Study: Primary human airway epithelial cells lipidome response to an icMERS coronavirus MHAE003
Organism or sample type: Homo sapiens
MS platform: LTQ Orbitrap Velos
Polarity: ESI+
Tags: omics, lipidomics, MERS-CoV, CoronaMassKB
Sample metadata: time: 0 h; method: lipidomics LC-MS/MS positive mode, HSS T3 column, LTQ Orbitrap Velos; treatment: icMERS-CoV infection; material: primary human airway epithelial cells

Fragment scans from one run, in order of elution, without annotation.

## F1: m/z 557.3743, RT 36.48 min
'445.250': 999 / '501.312': 933 / '557.375': 282 / '295.146': 198 / '389.187': 81 / '239.083': 28

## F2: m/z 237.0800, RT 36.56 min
'195.036': 999 / '116.968': 532 / '237.083': 131 / '134.978': 73

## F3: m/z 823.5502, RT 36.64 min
'805.817': 999 / '764.841': 807 / '287.145': 427 / '763.759': 407 / '806.932': 344 / '765.794': 271 / '738.815': 255 / '814.251': 225 / '651.907': 212 / '739.559': 202 / '736.632': 186 / '640.738': 179 / '682.782': 173 / '184.143': 172

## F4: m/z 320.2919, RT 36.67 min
'302.362': 999 / '264.331': 581 / '303.199': 409 / '262.256': 326 / '278.306': 287 / '288.191': 215 / '215.072': 145 / '170.185': 124 / '165.062': 121 / '121.043': 119 / '260.225': 117 / '242.093': 117 / '239.161': 113 / '276.318': 104

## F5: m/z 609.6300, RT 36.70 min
'355.069': 999 / '285.009': 420 / '221.083': 345 / '299.061': 312 / '239.094': 180 / '400.984': 149 / '281.052': 148 / '149.044': 144 / '418.994': 108 / '184.072': 99 / '296.330': 81 / '344.976': 81 / '553.308': 80 / '415.035': 74

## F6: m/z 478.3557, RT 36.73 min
'461.552': 999 / '460.744': 159 / '459.656': 72 / '391.410': 72

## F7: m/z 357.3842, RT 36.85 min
'339.410': 999 / '313.286': 411 / '297.252': 186 / '327.830': 116 / '315.389': 92 / '269.223': 85 / '299.306': 84 / '115.135': 82 / '293.726': 67 / '185.197': 60 / '261.954': 60 / '265.757': 58 / '231.270': 56 / '267.230': 50

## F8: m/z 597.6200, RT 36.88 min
'579.534': 999 / '489.462': 408 / '505.482': 383 / '487.446': 255 / '251.202': 96 / '341.244': 91 / '475.480': 77 / '383.378': 66 / '201.152': 43 / '227.258': 41 / '580.692': 36 / '215.157': 22

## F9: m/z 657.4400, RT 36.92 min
'639.742': 999 / '537.727': 458 / '638.878': 399 / '599.662': 367 / '598.562': 308 / '640.575': 271 / '612.590': 268 / '559.757': 204 / '572.464': 176 / '485.556': 172 / '597.655': 158 / '601.588': 146 / '371.656': 138 / '486.523': 137

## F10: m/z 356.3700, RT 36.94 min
'339.422': 999 / '104.123': 409 / '268.230': 162 / '311.347': 139 / '269.099': 105 / '301.262': 99 / '227.234': 90 / '267.144': 86 / '314.351': 84 / '176.030': 75 / '111.107': 52 / '281.702': 49 / '270.264': 46 / '324.321': 45

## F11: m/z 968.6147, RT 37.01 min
'950.850': 999 / '464.680': 301 / '806.791': 150 / '788.785': 127 / '876.756': 78 / '482.579': 63 / '626.724': 60 / '264.304': 52 / '951.847': 51 / '883.871': 39 / '792.856': 33 / '877.820': 30 / '644.807': 29 / '909.922': 27

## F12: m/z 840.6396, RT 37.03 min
'227.227': 999 / '227.874': 107 / '359.342': 54 / '823.832': 40 / '271.311': 36

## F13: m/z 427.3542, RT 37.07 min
'269.324': 999 / '409.414': 845 / '410.438': 293 / '371.438': 267 / '185.184': 162 / '129.116': 161 / '369.408': 160 / '367.447': 149 / '297.268': 113 / '301.342': 83 / '383.386': 77 / '397.283': 70 / '382.433': 66 / '385.410': 66

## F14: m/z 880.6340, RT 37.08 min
'227.200': 999 / '283.263': 210 / '171.138': 197 / '111.044': 28

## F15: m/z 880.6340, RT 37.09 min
'863.804': 999 / '862.689': 220 / '284.101': 126 / '681.659': 107 / '822.033': 106 / '793.724': 103 / '795.643': 89 / '695.996': 80 / '431.279': 78 / '543.698': 77 / '513.784': 74 / '531.619': 57 / '425.520': 51 / '619.716': 46

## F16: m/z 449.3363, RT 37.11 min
'391.483': 999 / '123.145': 915 / '335.860': 434 / '403.658': 434 / '421.713': 420 / '405.655': 400 / '235.256': 392 / '433.318': 339 / '430.657': 330 / '333.413': 316 / '321.662': 310 / '207.133': 274 / '125.059': 272 / '351.365': 231

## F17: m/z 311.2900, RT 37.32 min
'293.359': 999 / '227.233': 86 / '241.248': 72 / '255.319': 53 / '135.025': 43 / '167.143': 41 / '165.192': 40 / '171.141': 31 / '97.131': 30 / '283.236': 27 / '85.103': 26 / '129.122': 25 / '267.333': 22

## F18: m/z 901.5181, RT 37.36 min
'575.688': 999 / '641.646': 844 / '716.839': 462 / '883.789': 452 / '816.555': 300 / '841.772': 230 / '781.901': 166 / '884.710': 155 / '882.945': 113 / '789.042': 110 / '821.144': 94 / '740.160': 90 / '857.332': 89 / '842.655': 79

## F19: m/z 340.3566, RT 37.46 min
'313.109': 999 / '323.379': 358 / '298.352': 115 / '254.750': 113 / '280.340': 85 / '123.095': 50 / '307.023': 42 / '194.829': 41 / '173.006': 36 / '267.301': 34

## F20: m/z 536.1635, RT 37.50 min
'299.061': 999 / '281.051': 507 / '149.045': 450 / '415.036': 446 / '344.976': 219 / '167.055': 180 / '359.028': 161 / '221.084': 97 / '223.063': 96 / '341.018': 63 / '239.094': 56 / '225.043': 37 / '326.965': 28 / '503.107': 26

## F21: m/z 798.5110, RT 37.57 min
'780.820': 999 / '739.832': 959 / '184.120': 795 / '657.702': 428 / '713.601': 300 / '781.797': 211 / '615.655': 175 / '764.770': 151 / '711.733': 150 / '740.812': 146 / '762.622': 117 / '591.651': 107 / '763.698': 98 / '658.632': 91

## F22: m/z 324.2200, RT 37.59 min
'279.226': 999 / '198.229': 140 / '123.055': 99 / '250.205': 78 / '83.119': 56 / '180.195': 51 / '165.165': 50 / '280.711': 49 / '206.248': 46 / '174.216': 41 / '295.952': 41 / '142.159': 38 / '221.157': 38

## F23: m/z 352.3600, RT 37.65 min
'335.353': 999 / '183.101': 212 / '289.283': 191 / '250.249': 188 / '194.193': 161 / '309.337': 148 / '180.163': 147 / '266.323': 133 / '208.220': 132 / '267.275': 117 / '308.380': 109

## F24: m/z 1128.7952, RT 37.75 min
'255.311': 999 / '1112.127': 324 / '227.260': 185 / '256.150': 67 / '387.472': 49 / '885.929': 38 / '603.689': 26 / '1110.901': 25

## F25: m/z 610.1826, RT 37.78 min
'355.069': 999 / '285.009': 345 / '221.084': 271 / '299.061': 234 / '149.045': 175 / '239.094': 175 / '281.051': 123 / '400.984': 107 / '418.994': 92 / '415.036': 90 / '167.055': 75 / '486.427': 74 / '344.975': 50 / '225.042': 28

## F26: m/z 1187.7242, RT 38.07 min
'1170.102': 999 / '1103.006': 520 / '574.496': 303 / '1045.802': 246 / '896.905': 215 / '589.156': 177 / '1133.027': 164 / '331.331': 153 / '1128.811': 148 / '758.135': 145 / '1026.358': 142 / '526.496': 141 / '1029.063': 135 / '818.495': 132

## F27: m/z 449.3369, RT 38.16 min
'431.492': 999 / '371.299': 187 / '389.381': 107 / '432.478': 102 / '140.136': 61 / '393.421': 59 / '405.451': 55 / '433.248': 45 / '404.365': 43 / '205.252': 32 / '311.300': 31 / '386.359': 29 / '137.173': 27 / '365.438': 25

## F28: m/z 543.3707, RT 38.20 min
'525.698': 999 / '526.627': 628 / '487.562': 571 / '524.902': 319 / '483.577': 280 / '498.608': 234 / '507.710': 209 / '458.464': 165 / '484.672': 147 / '508.703': 146 / '480.732': 133 / '534.986': 128 / '485.582': 112 / '513.767': 105

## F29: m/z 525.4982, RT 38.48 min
'507.538': 999 / '508.451': 680 / '480.414': 444 / '469.475': 257 / '506.825': 235 / '509.228': 212 / '465.524': 211 / '493.537': 138 / '466.448': 108 / '517.032': 104 / '449.498': 86 / '255.259': 83 / '481.338': 82 / '440.060': 81

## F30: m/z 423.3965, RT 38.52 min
'405.471': 999 / '367.401': 682 / '363.440': 127 / '406.478': 98 / '137.174': 85 / '321.372': 67 / '365.352': 63 / '335.406': 46 / '177.231': 44 / '165.069': 35 / '233.269': 30 / '279.318': 30 / '364.295': 30 / '338.265': 28

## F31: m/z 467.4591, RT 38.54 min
'449.499': 999 / '407.434': 163 / '458.845': 118 / '411.505': 109 / '345.430': 105 / '383.321': 84 / '409.485': 68 / '393.658': 59 / '408.405': 49 / '426.468': 49 / '431.776': 48 / '341.366': 42 / '430.988': 40 / '421.501': 37

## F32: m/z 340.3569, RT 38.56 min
'283.093': 999 / '304.323': 829 / '281.250': 722 / '123.144': 543 / '249.238': 432 / '295.331': 385 / '325.108': 321 / '279.319': 317 / '324.056': 267 / '331.733': 266 / '95.117': 264 / '240.288': 252 / '150.098': 231 / '102.101': 219

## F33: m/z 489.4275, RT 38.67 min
'472.550': 999 / '433.449': 812 / '431.522': 538 / '470.964': 390 / '429.400': 371 / '445.473': 221 / '419.394': 208 / '363.401': 204 / '443.460': 175 / '481.287': 170 / '404.346': 148 / '405.333': 119 / '432.483': 117 / '461.468': 111

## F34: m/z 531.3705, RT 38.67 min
'221.151': 999 / '123.117': 914 / '109.101': 817 / '417.250': 660 / '137.133': 611 / '95.086': 560 / '531.371': 513 / '361.190': 504 / '149.132': 455 / '111.117': 451 / '97.101': 438 / '182.842': 434 / '151.149': 433 / '301.909': 429

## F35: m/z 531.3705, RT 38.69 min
'513.584': 999 / '471.462': 274 / '475.422': 251 / '473.547': 246 / '512.505': 185 / '474.437': 154 / '522.585': 148 / '221.170': 114 / '495.550': 112 / '486.487': 97 / '400.721': 86 / '468.525': 83 / '489.402': 77 / '341.366': 73

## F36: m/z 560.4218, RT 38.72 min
'473.526': 999 / '542.719': 467 / '515.440': 412 / '541.607': 276 / '543.634': 184 / '551.679': 164 / '504.399': 150 / '498.338': 134 / '502.680': 130 / '442.477': 88 / '441.468': 87 / '500.489': 74 / '503.500': 70 / '530.662': 67

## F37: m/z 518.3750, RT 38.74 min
'417.255': 999 / '361.192': 605 / '473.317': 530

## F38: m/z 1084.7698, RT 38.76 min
'255.257': 999 / '227.241': 463 / '1067.948': 190 / '255.885': 90 / '387.383': 43 / '1066.682': 28 / '359.442': 25

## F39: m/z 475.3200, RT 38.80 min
'363.198': 999 / '362.196': 631 / '419.261': 583 / '418.259': 149 / '361.191': 77 / '306.136': 63 / '177.028': 41 / '137.985': 35

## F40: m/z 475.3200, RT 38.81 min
'419.428': 999 / '418.444': 887 / '417.470': 154 / '362.384': 87 / '363.367': 75 / '361.417': 25 / '420.346': 25

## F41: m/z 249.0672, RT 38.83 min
'231.236': 999 / '189.207': 393 / '133.005': 193 / '167.110': 146 / '203.254': 130 / '150.167': 126 / '176.223': 114 / '97.931': 109 / '171.126': 103 / '179.209': 98 / '124.082': 88 / '152.146': 77 / '137.166': 77 / '188.200': 60

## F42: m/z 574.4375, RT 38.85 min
'474.478': 999 / '475.482': 493 / '473.514': 428 / '517.516': 294 / '516.563': 228 / '556.600': 205 / '227.288': 193 / '555.612': 176 / '518.502': 147 / '557.563': 107 / '515.662': 104 / '529.580': 103 / '539.605': 65 / '514.579': 62

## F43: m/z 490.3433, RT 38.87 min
'474.414': 999 / '455.488': 571 / '459.679': 566 / '472.567': 471 / '435.420': 395 / '431.510': 379 / '445.484': 307 / '456.466': 268 / '446.531': 243 / '449.311': 178 / '419.499': 175 / '123.153': 154 / '406.420': 153 / '417.729': 149

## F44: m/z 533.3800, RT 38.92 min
'474.505': 999 / '473.577': 869 / '515.625': 403 / '514.612': 85 / '516.610': 72 / '524.434': 53 / '497.650': 45 / '487.732': 31 / '448.449': 28 / '488.530': 22 / '445.308': 21 / '489.588': 21 / '476.526': 21

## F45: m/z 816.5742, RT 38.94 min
'631.746': 999 / '798.820': 934 / '702.703': 292 / '782.773': 263 / '799.884': 181 / '780.970': 142 / '184.140': 135 / '390.480': 92 / '757.806': 84 / '675.769': 66 / '758.814': 48 / '756.901': 42 / '481.395': 41 / '456.433': 38

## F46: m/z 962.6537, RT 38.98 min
'945.823': 999 / '878.082': 969 / '903.025': 686 / '899.749': 682 / '944.847': 637 / '851.915': 557 / '699.828': 400 / '800.997': 392 / '669.721': 380 / '802.773': 328 / '547.790': 296 / '905.015': 269 / '605.441': 263 / '930.907': 245

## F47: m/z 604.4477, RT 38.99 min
'132.088': 999 / '586.773': 507 / '587.670': 184 / '473.472': 166 / '544.634': 99 / '546.676': 87 / '569.445': 77 / '519.377': 74 / '380.367': 66 / '490.577': 60 / '559.712': 47 / '474.379': 46 / '541.510': 45 / '532.434': 42

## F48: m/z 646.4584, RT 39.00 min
'174.190': 999 / '628.649': 587 / '629.628': 98 / '548.868': 83 / '175.024': 37 / '588.626': 33 / '614.764': 30 / '627.854': 29 / '184.022': 28 / '460.689': 23 / '573.163': 22 / '638.336': 22 / '490.417': 21 / '586.613': 21

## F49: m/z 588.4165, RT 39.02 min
'473.522': 999 / '570.648': 886 / '530.560': 810 / '571.675': 577 / '569.661': 296 / '545.552': 286 / '503.583': 249 / '527.712': 247 / '529.632': 210 / '528.557': 193 / '546.490': 154 / '525.362': 138 / '543.644': 125 / '532.531': 123

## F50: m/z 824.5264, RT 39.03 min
'184.073': 999 / '255.230': 128 / '283.264': 112 / '227.200': 103 / '103.038': 97 / '361.178': 79 / '284.266': 63 / '466.153': 52 / '597.536': 45 / '224.068': 45 / '223.225': 45 / '226.817': 44 / '285.202': 43 / '238.975': 41

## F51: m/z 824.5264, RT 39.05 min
'765.712': 999 / '806.848': 899 / '710.765': 382 / '639.760': 352 / '255.270': 304 / '807.679': 279 / '764.554': 274 / '683.736': 265 / '781.882': 250 / '737.841': 235 / '256.263': 203 / '669.848': 192 / '766.730': 170 / '786.939': 148

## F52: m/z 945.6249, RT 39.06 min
'473.473': 999 / '417.379': 323 / '361.337': 255 / '305.288': 28 / '927.802': 21

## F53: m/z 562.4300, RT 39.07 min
'544.701': 999 / '467.251': 758 / '543.725': 384 / '473.513': 373 / '474.443': 249 / '500.546': 169 / '518.572': 160 / '476.564': 159 / '502.607': 117 / '504.656': 113 / '545.644': 112 / '501.494': 109 / '519.610': 107 / '506.575': 101

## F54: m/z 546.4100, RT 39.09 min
'473.430': 999 / '529.555': 682 / '528.571': 297 / '474.531': 253 / '527.643': 110 / '501.704': 93 / '490.476': 78 / '486.513': 64 / '499.664': 63 / '503.561': 61 / '511.546': 54 / '510.466': 40 / '311.336': 40 / '475.411': 36

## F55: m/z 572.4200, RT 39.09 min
'100.112': 999 / '417.254': 190 / '361.192': 135 / '473.317': 80 / '514.344': 22

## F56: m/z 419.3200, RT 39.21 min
'275.240': 999 / '363.390': 885 / '127.158': 769 / '293.294': 752 / '167.115': 324 / '149.077': 249 / '362.423': 219 / '261.109': 74 / '402.349': 54 / '410.933': 45 / '141.144': 31 / '364.222': 28 / '391.653': 26 / '365.425': 26

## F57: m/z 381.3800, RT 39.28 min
'350.134': 999 / '351.266': 58 / '337.382': 28 / '319.320': 26 / '123.145': 25 / '320.683': 23 / '325.403': 22 / '149.196': 22

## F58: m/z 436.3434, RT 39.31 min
'419.502': 999 / '391.409': 615 / '418.496': 298 / '322.829': 20

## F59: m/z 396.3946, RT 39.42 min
'151.157': 999 / '211.250': 608 / '266.310': 515 / '369.326': 479 / '323.390': 421 / '148.991': 406 / '235.278': 400

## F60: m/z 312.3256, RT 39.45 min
'295.278': 999 / '220.775': 334 / '266.309': 318 / '270.243': 257 / '213.253': 170 / '126.883': 167 / '280.279': 165 / '208.267': 155 / '304.001': 130 / '81.075': 129 / '184.191': 125 / '210.184': 120
